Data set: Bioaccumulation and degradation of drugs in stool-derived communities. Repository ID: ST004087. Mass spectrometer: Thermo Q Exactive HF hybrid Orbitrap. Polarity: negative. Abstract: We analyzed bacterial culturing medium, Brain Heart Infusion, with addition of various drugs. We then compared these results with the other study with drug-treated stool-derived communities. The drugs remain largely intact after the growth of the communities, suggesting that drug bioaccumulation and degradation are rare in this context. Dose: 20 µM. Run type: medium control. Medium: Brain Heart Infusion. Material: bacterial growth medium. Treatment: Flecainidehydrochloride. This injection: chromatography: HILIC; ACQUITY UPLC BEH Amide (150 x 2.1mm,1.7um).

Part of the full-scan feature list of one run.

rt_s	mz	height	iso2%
39	122.893	2.6e5	-
39	394.141	2.0e5	-
39	334.126	1.7e5	-
40	168.886	7.8e5	-
40	290.869	6.3e5	-
40	212.884	4.8e5	-
40	263.850	3.4e5	-
40	170.884	2.8e5	-
40	255.822	1.7e5	-
40	257.819	1.5e5	-
40	131.034	1.2e6	-
40	248.922	9.8e5	-
40	145.050	8.9e5	-
40	207.918	5.1e5	-
40	195.935	4.8e5	-
40	306.131	4.2e5	-
40	245.895	3.5e5	-
40	213.916	2.5e5	-
40	162.939	2.5e5	-
40	195.953	2.5e5	-
40	351.918	1.8e5	-
40	139.039	1.6e5	-
41	195.906	1.3e6	-
41	239.904	9.7e5	-
41	264.088	4.9e5	-
41	186.897	2.8e5	-
41	121.076	2.6e5	-
41	103.919	2.4e5	-
41	292.896	2.2e5	-
41	141.055	2.0e5	-
41	171.029	1.4e5	-
41	60.475	1.4e5	-
41	149.912	1.3e5	-
41	60.474	1.3e5	-
41	364.173	1.3e5	-
41	102.985	5.2e5	-
41	240.902	2.7e5	-
42	114.055	9.7e5	-
42	224.909	4.7e5	-
42	525.095	4.5e5	-
